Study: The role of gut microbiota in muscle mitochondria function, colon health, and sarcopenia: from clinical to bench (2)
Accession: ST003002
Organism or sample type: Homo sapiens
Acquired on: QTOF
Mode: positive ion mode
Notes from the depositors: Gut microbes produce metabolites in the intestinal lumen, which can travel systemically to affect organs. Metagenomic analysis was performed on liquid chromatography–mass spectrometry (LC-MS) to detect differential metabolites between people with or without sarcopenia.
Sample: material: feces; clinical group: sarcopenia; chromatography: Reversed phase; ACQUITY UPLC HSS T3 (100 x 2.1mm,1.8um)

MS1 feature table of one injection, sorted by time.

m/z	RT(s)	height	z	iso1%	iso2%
694.138	15	2.9e2	-	-	-
694.138	22	3.0e2	-	-	-
130.159	36	3.3e2	-	-	-
212.842	41	1.2e3	-	-	-
369.914	41	1.0e3	-	-	-
141.913	41	6.3e2	-	-	-
114.893	41	9.7e2	-	-	-
556.907	41	8.3e2	-	-	-
237.891	42	1.5e3	-	-	-
476.903	42	9.8e2	-	-	-
416.894	42	8.1e2	-	-	-
335.868	42	7.3e2	-	-	-
496.898	42	6.8e2	-	-	-
308.849	42	6.5e2	-	-	-
225.022	42	4.8e2	-	-	-
433.845	42	4.5e2	-	-	-
398.922	42	4.5e2	-	-	-
490.882	42	4.3e2	-	-	-
380.924	42	4.3e2	-	-	-
654.884	42	4.0e2	-	-	-
560.989	42	3.6e2	-	-	-
558.904	42	3.1e2	-	-	-
432.868	42	1.5e3	-	-	-
629.799	42	1.2e3	-	-	-
514.871	42	1.1e3	-	-	-
418.977	42	9.1e2	-	-	-
531.821	42	7.9e2	-	-	-
630.820	42	7.5e2	-	-	-
672.857	42	7.2e2	-	-	-
768.833	42	6.9e2	-	-	-
336.891	42	6.6e2	-	-	-
631.796	42	6.4e2	-	-	-
532.844	42	6.3e2	-	-	-
321.000	42	6.2e2	-	-	-
594.875	42	6.1e2	-	-	-
588.858	42	5.1e2	-	-	-
602.778	42	3.8e2	-	-	-
84.911	42	3.0e2	-	-	-
612.847	43	1.0e3	-	-	-
670.857	43	9.3e2	-	-	-
724.799	43	7.9e2	-	-	-
146.165	43	9.2e2	-	-	-
475.907	43	5.7e2	-	-	-
165.966	44	1.2e3	-	-	-
405.954	44	1.1e3	-	-	-
252.015	45	8.9e2	-	-	-
261.928	45	8.2e2	-	-	-
197.990	45	6.4e2	-	-	-
94.041	45	3.1e2	-	-	-
318.000	46	7.3e2	-	-	-
430.870	47	3.9e2	-	-	-
333.985	48	1.4e3	-	-	-
207.207	48	1.2e3	-	-	-
433.960	48	6.1e2	-	-	-
140.995	48	8.8e2	-	-	-
187.112	49	7.4e2	-	-	-
162.149	49	9.3e2	-	-	-
116.107	49	8.1e2	-	-	-
543.131	49	5.7e2	-	-	-
148.097	50	7.5e2	-	-	-
117.055	50	7.1e2	-	-	-
81.057	50	6.2e2	-	-	-
246.181	50	5.8e2	-	-	-
363.069	50	5.6e2	-	-	-
102.092	50	5.4e2	-	-	-
183.112	50	4.9e2	-	-	-
201.159	50	4.7e2	-	-	-
94.065	50	3.5e2	-	-	-
103.040	50	1.3e3	-	-	-
218.139	50	1.2e3	-	-	-
227.138	50	1.2e3	-	-	-
213.123	50	1.1e3	-	-	-
84.045	50	1.1e3	-	-	-
148.060	50	1.1e3	-	-	-
100.076	50	1.1e3	-	-	-
149.107	50	9.3e2	-	-	-
55.055	50	9.2e2	-	-	-
217.128	50	8.6e2	-	-	-
171.149	50	8.3e2	-	-	-
142.086	50	7.8e2	-	-	-
140.070	50	7.2e2	-	-	-
109.076	50	6.3e2	-	-	-
80.050	50	6.0e2	-	-	-
192.123	50	5.7e2	-	-	-
175.144	50	5.3e2	-	-	-
143.118	50	4.8e2	-	-	-
197.128	50	4.4e2	-	-	-
102.055	50	4.3e2	-	-	-
123.092	50	4.3e2	-	-	-
167.118	50	4.0e2	-	-	-
186.087	51	1.5e3	-	-	-
245.149	51	1.5e3	-	-	-
195.112	51	1.2e3	-	-	-
206.138	51	1.1e3	-	-	-
171.113	51	1.1e3	-	-	-
229.154	51	1.1e3	-	-	-
214.144	51	1.1e3	-	-	-
230.113	51	1.1e3	-	-	-
189.124	51	1.1e3	-	-	-
190.108	51	1.1e3	-	-	-
157.133	51	1.0e3	-	-	-
158.118	51	1.0e3	-	-	-
240.123	51	1.0e3	-	-	-
157.097	51	9.9e2	-	-	-
286.129	51	9.9e2	-	-	-
220.118	51	9.7e2	-	-	-
223.107	51	9.4e2	-	-	-
128.107	51	8.9e2	-	-	-
168.065	51	8.0e2	-	-	-
225.123	51	7.8e2	-	-	-
234.134	51	7.1e2	-	-	-
329.172	51	6.7e2	-	-	-
243.134	51	6.4e2	-	-	-
254.089	51	6.4e2	-	-	-
166.086	51	6.2e2	-	-	-
85.029	51	6.1e2	-	-	-
285.145	51	6.1e2	-	-	-
203.140	51	6.1e2	-	-	-
200.128	51	5.9e2	-	-	-
186.112	51	5.9e2	-	-	-
125.107	51	5.8e2	-	-	-
187.144	51	5.8e2	-	-	-
196.097	51	5.7e2	-	-	-
255.134	51	5.6e2	-	-	-
232.127	51	5.3e2	-	-	-
257.149	51	4.4e2	-	-	-
232.155	51	4.4e2	-	-	-
231.135	51	4.3e2	-	-	-
270.133	51	4.1e2	-	-	-
154.086	51	4.0e2	-	-	-
169.097	51	3.7e2	-	-	-
188.128	51	1.6e3	-	-	-
214.048	51	1.5e3	-	-	-
239.139	51	1.3e3	-	-	-
245.186	51	1.3e3	-	-	-
313.175	51	1.1e3	-	-	-
130.097	51	6.5e2	-	-	-
283.165	51	6.5e2	-	-	-
137.107	51	6.5e2	-	-	-
159.113	51	6.4e2	-	-	-
110.060	51	6.2e2	-	-	-
229.119	51	5.8e2	-	-	-
439.121	51	5.3e2	-	-	-
199.108	51	4.9e2	-	-	-
241.154	51	4.8e2	-	-	-
201.124	51	3.9e2	-	-	-
303.154	51	3.8e2	-	-	-
198.160	52	5.3e2	-	-	-
395.094	52	4.4e2	-	-	-
279.084	52	1.0e3	-	-	-
112.112	52	7.0e2	-	-	-
365.083	52	6.0e2	-	-	-
353.120	52	5.2e2	-	-	-
129.138	53	1.4e3	-	-	-
145.988	53	1.3e3	-	-	-
303.023	53	8.0e2	-	-	-
122.500	53	5.7e2	-	-	-
277.069	53	4.2e2	-	-	-
91.005	53	1.4e3	-	-	-
319.000	53	1.3e3	-	-	-
130.012	53	1.3e3	-	-	-
90.507	53	1.2e3	-	-	-
129.514	53	1.1e3	-	-	-
82.997	53	9.3e2	-	-	-
412.991	53	9.1e2	-	-	-
74.983	53	9.1e2	-	-	-
81.991	53	8.3e2	-	-	-
243.017	53	8.1e2	-	-	-
274.967	53	8.0e2	-	-	-
187.112	53	7.1e2	-	-	-
256.964	53	6.1e2	-	-	-
278.953	53	5.0e2	-	-	-
122.003	53	4.2e2	-	-	-
399.012	53	4.2e2	-	-	-
116.977	54	1.2e3	-	-	-
178.986	54	1.1e3	-	-	-
334.978	54	9.8e2	-	-	-
333.017	54	8.7e2	-	-	-
145.170	54	6.3e2	-	-	-
200.150	54	6.2e2	-	-	-
85.077	54	6.0e2	-	-	-
103.123	54	5.6e2	-	-	-
351.976	54	5.1e2	-	-	-
87.100	54	4.4e2	-	-	-
158.165	54	3.9e2	-	-	-
102.969	54	3.1e2	-	-	-
214.981	54	2.6e2	-	-	-
180.981	54	7.4e2	-	-	-
200.175	54	5.0e2	-	-	-
142.097	54	3.1e2	-	-	-
74.479	55	5.8e2	-	-	-
177.992	55	1.2e3	-	-	-
287.244	55	7.1e2	-	-	-
162.149	56	8.1e2	-	-	-
83.493	56	6.4e2	-	-	-
273.144	56	6.2e2	-	-	-
185.139	56	5.9e2	-	-	-
285.013	56	7.6e2	-	-	-
242.000	56	6.9e2	-	-	-
74.071	56	4.9e2	-	-	-
